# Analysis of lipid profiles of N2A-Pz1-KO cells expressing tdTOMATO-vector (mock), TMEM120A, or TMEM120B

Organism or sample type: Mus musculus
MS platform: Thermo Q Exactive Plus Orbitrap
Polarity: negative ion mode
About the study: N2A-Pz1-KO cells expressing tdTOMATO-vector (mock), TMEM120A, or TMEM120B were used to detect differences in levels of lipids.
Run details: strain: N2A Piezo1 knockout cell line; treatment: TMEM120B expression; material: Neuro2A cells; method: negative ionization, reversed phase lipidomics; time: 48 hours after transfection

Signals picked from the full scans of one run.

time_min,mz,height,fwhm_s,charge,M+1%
13.47,213.1496,7.7e4,12,-,-
13.47,800.5482,7.4e4,6,-,-
13.47,685.5189,6.7e4,5,-,-
13.47,592.3980,6.6e4,3,-,-
13.47,318.9045,6.0e4,22,-,-
13.47,206.0070,5.8e4,3,-,-
13.48,535.3599,3.3e5,10,-,-
13.48,822.5667,2.8e5,9,1,63
13.48,464.3347,2.5e5,6,-,-
13.48,863.3346,2.4e5,11,1,44
13.48,527.4313,2.0e5,8,1,33
13.48,587.3709,1.2e5,7,-,-
13.48,477.3715,1.2e5,7,-,-
13.48,787.5778,1.2e5,9,-,-
13.48,623.4811,1.1e5,6,-,-
13.48,499.4728,9.2e4,9,-,-
13.48,485.3634,8.9e4,8,-,-
13.48,973.5997,7.5e4,11,-,-
13.48,559.3597,6.9e4,6,-,-
13.49,735.5552,2.6e5,11,1,42
13.49,816.2942,2.3e5,9,1,41
13.49,218.0310,2.2e5,7,-,-
13.49,250.9760,2.1e5,40,-,-
13.49,829.5803,2.0e5,9,-,-
13.49,721.2900,1.7e5,6,-,-
13.49,586.3747,1.7e5,6,-,-
13.49,490.8915,1.6e5,21,-,-
13.49,1161.7364,1.4e5,12,-,-
13.49,886.5817,1.4e5,10,-,-
13.49,485.2726,1.0e5,6,-,-
13.49,521.3594,9.3e4,5,-,-
13.49,492.3499,9.0e4,8,-,-
13.49,486.8975,8.8e4,18,-,-
13.49,533.3820,8.4e4,10,-,-
13.49,558.3635,8.1e4,6,-,-
13.49,878.6156,8.0e4,17,-,-
13.49,298.1562,7.7e4,12,-,-
13.49,585.3787,7.3e4,6,-,-
13.49,783.5186,7.0e4,9,-,-
13.49,461.0146,6.9e4,12,-,-
13.49,618.3777,6.7e4,10,-,-
13.49,584.5167,5.3e4,7,-,-
13.50,820.5121,2.0e5,9,1,52
13.50,559.4692,1.7e5,7,-,-
13.50,219.0274,1.6e5,7,-,-
13.50,869.6037,1.6e5,8,-,-
13.50,545.3842,1.2e5,11,-,-
13.50,750.5112,9.9e4,13,-,-
13.50,305.0230,9.3e4,10,-,-
13.50,845.5699,8.7e4,10,-,-
13.50,642.5677,8.5e4,10,-,-
13.50,495.3630,8.4e4,10,-,-
13.50,593.5876,7.7e4,8,-,-
13.50,751.5326,6.9e4,12,-,-
13.50,696.2686,6.6e4,6,-,-
13.50,780.5337,6.6e4,4,-,-
13.50,366.2705,6.5e4,7,-,-
13.50,327.1802,6.2e4,7,-,-
13.50,267.1601,4.8e4,9,-,-
13.51,854.2690,1.6e5,10,-,-
13.51,567.3558,1.1e5,13,2,58
13.51,580.8656,1.0e5,8,-,-
13.51,685.3473,9.7e4,9,-,-
13.51,843.5553,9.2e4,8,-,-
13.51,511.3348,8.9e4,7,-,-
13.51,768.5161,8.6e4,4,-,-
13.51,562.3747,8.3e4,9,-,-
13.51,473.2823,8.3e4,28,-,-
13.51,389.2696,8.0e4,22,-,-
13.51,807.5527,6.5e4,8,-,-
13.52,488.3791,2.1e5,9,-,-
13.52,814.6305,1.8e5,10,-,-
13.52,560.4628,1.6e5,9,-,-
13.52,467.2436,1.3e5,12,-,-
13.52,375.3033,1.2e5,6,-,-
13.52,807.2689,1.2e5,6,-,-
13.52,510.3405,1.0e5,8,-,-
13.52,745.5201,9.6e4,8,-,-
13.52,836.3144,8.8e4,5,-,-
13.52,622.5862,8.4e4,12,-,-
13.52,563.3711,8.3e4,9,-,-
13.52,926.6506,8.1e4,8,1,79
13.52,905.6113,7.9e4,15,-,-
13.52,519.3641,7.6e4,8,-,-
13.52,929.6133,7.1e4,6,-,-
13.52,263.0344,5.4e4,6,-,-
13.52,399.3478,5.0e4,3,-,-
13.52,270.2519,5.0e4,5,-,-
13.53,694.2713,2.6e5,7,1,45
13.53,428.8736,2.4e5,40,-,-
13.53,924.5965,2.1e5,10,1,55
13.53,655.3892,1.6e5,7,-,-
13.53,508.3415,1.5e5,8,-,-
13.53,780.2506,1.5e5,6,-,-
13.53,439.3791,1.3e5,16,-,-
13.53,736.4777,1.2e5,8,-,-
13.53,217.0347,8.6e4,9,-,-
13.53,288.9942,7.9e4,31,-,-
13.53,504.3902,7.8e4,6,-,-
13.53,896.6168,7.0e4,13,-,-
13.53,792.2503,6.9e4,4,-,-
13.53,871.5332,5.1e4,3,-,-
13.53,225.1496,4.7e4,5,-,-
13.54,824.5823,3.1e5,15,-,-
13.54,421.3297,2.4e5,9,1,37
13.54,266.1511,2.4e5,12,-,-
13.54,396.3925,1.9e5,19,-,-
13.54,692.4520,1.7e5,8,1,46
13.54,753.5430,1.5e5,10,-,-
13.54,435.3146,1.0e5,8,-,-
13.54,726.5078,9.1e4,5,1,75
13.54,531.4656,7.9e4,5,-,-
13.54,846.5300,2.7e5,7,1,60
13.54,621.5828,2.2e5,11,-,-
13.54,779.5655,1.9e5,4,-,-
13.54,871.6184,1.2e5,9,1,59
13.54,1162.7404,7.4e4,12,-,-
13.55,800.5837,2.6e5,19,1,50
13.55,895.6134,2.3e5,13,-,-
13.55,752.5405,1.9e5,8,-,-
13.55,204.0358,1.2e5,14,-,-
13.55,870.5294,1.1e5,7,-,-
13.55,902.6510,9.9e4,10,-,-
13.55,718.5200,8.7e4,6,-,-
13.56,648.4971,2.8e5,8,1,36
13.56,825.5860,2.1e5,6,-,-
13.56,341.3333,2.0e5,10,-,-
13.56,513.4885,1.7e5,10,1,40
13.56,769.5378,1.4e5,4,-,-
13.56,720.3221,1.3e5,9,-,-
13.56,401.3189,1.3e5,5,-,-
13.56,461.0145,5.1e4,8,-,-
13.57,762.5683,2.2e5,10,1,64
13.57,838.6000,2.0e5,8,1,68
13.57,591.5717,1.9e5,7,1,40
13.57,558.4848,1.3e5,7,-,-
13.57,233.0453,1.1e5,7,-,-
13.57,838.6211,1.1e5,7,-,-
13.57,869.2293,1.1e5,6,-,-
13.57,492.8886,8.6e4,19,-,-
13.57,770.5302,8.5e4,5,-,-
13.58,555.5106,3.5e5,9,1,39
13.58,393.3736,3.1e5,19,1,32
13.58,401.3442,1.4e5,10,-,-
13.58,482.3272,1.1e5,8,-,-
13.58,834.5878,9.2e4,13,-,-
13.58,284.2594,7.1e4,5,-,-
13.58,265.0481,6.4e4,5,-,-
13.58,523.3310,5.7e4,8,-,-
13.59,768.5343,3.3e5,5,-,-
13.59,934.6382,2.7e5,5,1,48
13.59,952.2903,2.3e5,7,1,42
13.59,447.3454,2.0e5,7,1,29
13.59,703.5121,1.3e5,8,-,-
13.59,914.6514,1.1e5,6,-,-
13.59,651.9483,1.0e5,9,-,-
13.59,771.5349,8.5e4,6,-,-
13.59,700.4822,7.3e4,10,-,-
13.59,962.3322,6.7e4,6,-,-
13.59,578.3463,4.7e4,6,-,-
13.60,1173.7622,3.4e5,12,-,-
13.60,779.5654,1.7e5,4,-,-
13.60,1129.7452,1.3e5,4,2,102
13.60,663.5355,8.7e4,6,-,-
13.60,461.3304,6.1e4,6,-,-
13.60,699.5170,5.9e4,4,-,-
13.60,477.0272,4.8e4,9,-,-
13.60,855.6454,1.9e5,6,-,-
13.60,634.4087,1.1e5,12,-,-
13.60,718.5395,8.0e4,5,-,-
13.60,743.5333,7.2e4,4,-,-
13.60,269.0881,5.0e4,4,-,-
13.61,511.4840,1.6e5,8,-,-
13.61,426.8765,1.4e5,22,-,-
13.61,948.1557,7.6e4,7,-,-
13.61,366.2706,6.4e4,4,-,-
13.61,764.9706,6.0e4,2,-,-
13.61,780.3329,5.8e4,5,-,-
13.62,851.6036,2.4e5,9,-,-
13.62,367.3490,2.1e5,12,-,-
13.62,427.3599,1.2e5,8,-,-
13.62,471.3667,9.4e4,9,-,-
13.62,884.6025,8.3e4,10,1,67
13.62,313.0783,6.5e4,8,-,-
13.63,1144.7588,6.6e4,4,-,-
13.63,213.1496,5.9e4,6,-,-
13.63,417.3218,5.3e4,5,-,-
13.63,1098.9078,4.6e4,7,-,-
13.63,513.4138,4.6e4,5,-,-
13.64,1174.7659,3.4e5,12,-,-
13.64,795.5527,3.2e5,12,-,-
13.64,786.6125,2.0e5,12,-,-
13.64,1163.7525,1.4e5,19,-,-
13.64,696.4885,1.1e5,3,-,-
13.64,445.3511,8.8e4,10,-,-
13.64,788.9774,8.4e4,15,-,-
13.64,819.3437,7.7e4,2,-,-
13.64,625.4968,7.6e4,4,-,-
13.64,954.2648,7.6e4,5,-,-
13.64,982.6011,6.9e4,5,-,-
